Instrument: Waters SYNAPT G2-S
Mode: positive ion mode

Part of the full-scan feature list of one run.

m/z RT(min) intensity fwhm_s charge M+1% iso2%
172.8627 1.84 2.3e2 47 - - -
290.8659 1.84 2.2e2 31 - - -
144.9823 1.92 1.6e3 28 - - -
137.9876 1.92 1.2e3 80 - - -
260.8776 1.92 1.0e3 52 - - -
158.9639 1.92 1.0e3 72 - - -
105.9542 1.92 9.4e2 52 - - -
131.9506 1.92 8.6e2 56 - - -
218.8673 1.92 6.8e2 56 - - -
214.9126 1.92 6.7e2 47 - - -
232.9558 1.92 6.0e2 41 - - -
304.8960 1.92 5.2e2 28 - - -
173.9840 1.92 4.8e2 36 - - -
100.9323 1.92 4.3e2 16 - - -
167.9173 1.92 4.0e2 64 - - -
170.9900 1.92 4.0e2 44 - - -
266.8842 1.92 3.8e2 51 - - -
272.9012 1.92 3.8e2 60 - - -
166.0864 1.92 3.6e2 33 - - -
334.9078 1.92 3.6e2 24 - - -
151.0617 1.92 3.1e2 39 - - -
270.9174 1.92 3.0e2 39 - - -
190.9706 1.92 2.5e2 33 - - -
208.9442 1.92 2.2e2 64 - - -
240.8835 1.98 1.4e3 80 - - -
130.9664 1.98 9.2e2 80 - - -
140.9593 1.98 8.6e2 51 - - -
193.9304 1.98 7.4e2 56 - - -
104.9925 1.98 6.5e2 41 - - -
181.9807 1.98 6.0e2 44 - - -
165.9117 1.98 5.6e2 36 - - -
268.8912 1.98 5.5e2 41 - - -
230.9293 1.98 5.3e2 12 - - -
280.8979 1.98 4.9e2 31 - - -
270.9111 1.98 4.2e2 60 - - -
276.9349 1.98 4.0e2 24 - - -
173.9621 1.98 3.8e2 56 - - -
163.0765 1.98 3.7e2 39 - - -
353.8303 1.98 3.4e2 64 - - -
168.9657 1.98 2.8e2 36 - - -
121.0285 1.98 2.6e2 23 - - -
239.0913 1.98 2.6e2 28 - - -
171.9927 1.98 2.1e2 36 - - -
398.1643 1.98 1.9e2 36 - - -
228.9340 2.03 1.2e3 52 - - -
236.9071 2.03 7.8e2 49 - - -
199.1807 2.03 7.6e2 41 - - -
308.8714 2.03 6.6e2 64 - - -
205.0259 2.03 5.6e2 56 - - -
241.0634 2.03 5.1e2 60 - - -
173.9594 2.03 4.6e2 28 - - -
252.9025 2.03 4.4e2 24 - - -
312.8876 2.03 4.1e2 44 - - -
217.8597 2.03 4.0e2 36 - - -
187.1252 2.03 3.1e2 36 - - -
374.8639 2.03 2.8e2 39 - - -
242.8773 2.03 2.3e2 39 - - -
250.9212 2.11 8.5e2 56 - - -
413.2654 2.11 7.6e2 67 - - -
161.0962 2.11 6.9e2 23 - - -
228.8983 2.11 5.4e2 44 - - -
209.9277 2.11 4.9e2 60 - - -
378.8904 2.11 4.3e2 28 - - -
330.8513 2.11 4.1e2 47 - - -
332.8408 2.11 2.8e2 44 - - -
264.9393 2.11 2.3e2 36 - - -
272.9430 2.11 2.2e2 47 - - -
256.9321 2.17 1.2e3 33 - - -
127.0391 2.17 7.0e2 132 - - -
248.9269 2.17 6.3e2 44 - - -
304.8903 2.17 5.5e2 20 - - -
150.0450 2.17 4.2e2 33 - - -
138.0550 2.17 3.5e2 52 - - -
195.9114 2.17 3.3e2 23 - - -
355.0684 2.17 2.7e2 20 - - -
215.9033 2.17 2.3e2 44 - - -
219.0809 2.25 1.7e3 93 1 22 -
251.1277 2.25 1.0e3 98 - - -
105.0338 2.25 8.9e2 83 - - -
133.0138 2.25 8.8e2 106 - - -
319.0056 2.25 6.8e2 43 - - -
163.0608 2.25 6.3e2 87 - - -
218.9379 2.25 5.8e2 83 - - -
244.8662 2.25 5.2e2 52 - - -
165.0397 2.25 4.9e2 100 - - -
195.1198 2.25 4.0e2 36 - - -
318.9078 2.25 3.9e2 41 - - -
186.1858 2.25 3.3e2 56 - - -
224.9102 2.25 3.2e2 39 - - -
318.8268 2.25 3.1e2 32 - - -
262.8618 2.25 3.0e2 56 - - -
139.1122 2.25 2.3e2 55 - - -
335.8623 2.25 2.0e2 21 - - -
302.9358 2.30 9.3e2 56 - - -
235.1692 2.30 7.1e2 139 - - -
112.0526 2.30 5.1e2 31 - - -
138.9915 2.30 3.5e2 44 - - -
149.0971 2.30 3.2e2 28 - - -
234.0924 2.30 2.4e2 52 - - -
280.9121 2.30 2.4e2 28 - - -
164.9299 2.38 3.9e2 44 - - -
158.1533 2.38 3.2e2 44 - - -
290.0739 2.38 3.2e2 43 - - -
109.9893 2.38 2.7e2 56 - - -
194.9354 2.38 2.7e2 36 - - -
182.9638 2.38 2.7e2 32 - - -
146.9724 2.38 2.3e2 24 - - -
226.9512 2.44 7.8e2 68 - - -
112.8957 2.44 3.4e2 75 - - -
209.0820 2.44 3.2e2 130 - - -
242.9262 2.44 3.0e2 36 - - -
198.9570 2.44 2.9e2 47 - - -
182.0582 2.44 2.8e2 35 - - -
128.1075 2.44 2.7e2 103 - - -
240.9672 2.44 2.4e2 23 - - -
184.0971 2.44 2.2e2 20 - - -
252.1307 2.44 2.0e2 31 - - -
124.0396 2.44 1.5e2 23 - - -
133.0498 2.50 1.2e3 83 - - -
123.0556 2.50 7.1e2 95 - - -
253.1064 2.50 7.0e2 108 - - -
191.9412 2.50 6.5e2 47 - - -
229.1401 2.50 5.7e2 80 - - -
235.0460 2.50 5.1e2 75 - - -
258.8878 2.50 4.6e2 49 - - -
304.8956 2.50 3.4e2 39 - - -
322.8878 2.50 3.4e2 47 - - -
195.1382 2.50 3.3e2 32 - - -
236.1727 2.50 2.7e2 35 - - -
172.0400 2.58 1.0e3 55 - - -
610.1786 2.58 4.8e2 28 - - -
257.0676 2.58 3.7e2 31 - - -
135.0034 2.58 2.9e2 79 - - -
209.1542 2.58 2.7e2 55 - - -
154.0295 2.63 7.9e2 56 - - -
197.1161 2.63 2.4e2 28 - - -
292.8967 2.63 2.2e2 31 - - -
110.0089 2.63 2.2e2 70 - - -
133.0318 2.63 2.0e2 28 - - -
114.9663 2.71 4.2e2 39 - - -
126.0555 2.71 3.7e2 80 - - -
149.0593 2.71 3.5e2 84 - - -
179.1065 2.71 3.3e2 32 - - -
211.0591 2.71 2.2e2 92 - - -
758.2227 2.71 1.9e2 28 - - -
365.1030 2.77 5.1e2 85 - - -
100.9323 2.77 3.4e2 39 - - -
251.1613 2.77 2.0e2 24 - - -
172.1525 2.85 2.7e2 117 - - -
292.0986 2.85 2.5e2 60 - - -
207.0319 2.85 2.3e2 20 - - -
132.0637 2.85 2.2e2 28 - - -
135.0444 2.90 6.0e2 47 - - -
381.0777 2.90 3.3e2 49 - - -
134.0448 2.90 2.8e2 32 - - -
179.0866 2.90 2.6e2 54 - - -
355.0710 2.90 2.2e2 46 - - -
281.1388 2.90 2.1e2 33 - - -
196.9774 2.90 1.7e2 28 - - -
136.0760 2.96 8.6e2 46 - - -
152.9772 2.96 2.5e2 20 - - -
106.9501 2.96 2.3e2 23 - - -
153.1023 2.96 2.2e2 52 - - -
232.9184 2.96 2.1e2 29 - - -
139.0869 2.96 1.9e2 21 - - -
134.1185 2.96 1.7e2 42 - - -
365.1074 3.04 4.9e2 21 - - -
151.0867 3.04 4.0e2 21 - - -
166.0850 3.04 3.3e2 15 - - -
152.0706 3.04 3.2e2 34 - - -
164.9294 3.04 3.0e2 23 - - -
235.0953 3.04 2.4e2 21 - - -
154.1084 3.04 2.0e2 46 - - -
107.0494 3.04 1.8e2 50 - - -
159.1170 3.09 3.5e2 37 - - -
179.0636 3.09 3.0e2 26 - - -
240.2315 3.09 3.0e2 61 - - -
233.0773 3.09 2.7e2 21 - - -
100.0758 3.09 2.5e2 99 - - -
115.9496 3.09 2.4e2 34 - - -
166.9596 3.12 4.5e2 29 - - -
203.0843 3.12 3.6e2 80 - - -
190.0864 3.12 3.5e2 37 - - -
153.0919 3.12 2.8e2 41 - - -
398.1619 3.12 2.7e2 75 - - -
163.0760 3.12 2.7e2 48 - - -
252.1303 3.12 2.6e2 29 - - -
151.0406 3.12 2.0e2 37 - - -
154.9802 3.20 1.0e3 91 - - -
257.1471 3.20 9.2e2 115 - - -
120.0904 3.20 3.3e2 29 - - -
163.9678 3.20 3.0e2 44 - - -
221.0794 3.20 2.3e2 37 - - -
107.0863 3.20 2.0e2 80 - - -
117.0702 3.20 1.9e2 28 - - -
167.0806 3.20 1.9e2 33 - - -
178.1230 3.26 7.8e2 96 - - -
189.0749 3.26 3.2e2 31 - - -
239.0894 3.26 2.2e2 33 - - -
135.0807 3.26 2.0e2 68 - - -
